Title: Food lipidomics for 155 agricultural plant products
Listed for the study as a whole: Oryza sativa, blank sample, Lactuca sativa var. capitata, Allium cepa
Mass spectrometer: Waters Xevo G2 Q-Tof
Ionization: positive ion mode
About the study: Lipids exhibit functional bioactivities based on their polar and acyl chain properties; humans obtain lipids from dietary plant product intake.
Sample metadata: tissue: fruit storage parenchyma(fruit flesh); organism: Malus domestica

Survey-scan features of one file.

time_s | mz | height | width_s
362 | 858.678 | 5.3e2 | 3
362 | 392.290 | 3.6e2 | 7
362 | 199.174 | 3.0e2 | 7
363 | 851.629 | 5.3e2 | 3
363 | 667.618 | 4.9e2 | 2
363 | 859.714 | 3.0e2 | 1
363 | 759.566 | 3.1e2 | 3
363 | 1065.758 | 4.5e2 | 3
363 | 183.151 | 3.7e2 | 4
363 | 868.688 | 2.6e2 | 2
363 | 1051.742 | 2.1e2 | 1
364 | 1046.805 | 4.4e2 | 2
364 | 708.645 | 4.2e2 | 3
364 | 688.479 | 2.3e2 | 3
364 | 128.112 | 2.3e2 | 3
364 | 758.585 | 7.2e2 | 2
364 | 151.121 | 4.7e2 | 2
364 | 519.294 | 3.0e2 | 2
364 | 139.127 | 2.6e2 | 3
364 | 716.530 | 2.4e2 | 3
365 | 784.587 | 2.2e2 | 1
365 | 129.103 | 3.8e2 | 2
365 | 301.210 | 3.0e2 | 2
365 | 851.659 | 2.9e2 | 2
365 | 279.161 | 2.6e2 | 2
365 | 845.687 | 3.8e2 | 2
366 | 151.124 | 5.3e2 | 2
366 | 167.039 | 3.2e2 | 3
366 | 690.516 | 3.1e2 | 3
366 | 156.141 | 2.4e2 | 3
366 | 758.577 | 5.6e2 | 2
366 | 158.153 | 3.5e2 | 1
366 | 129.107 | 3.1e2 | 2
366 | 714.501 | 5.1e2 | 4
367 | 111.093 | 3.0e2 | 5
367 | 814.610 | 5.8e2 | 1
367 | 171.153 | 5.7e2 | 4
367 | 139.123 | 3.9e2 | 5
367 | 668.659 | 5.8e2 | 4
367 | 142.124 | 4.7e2 | 2
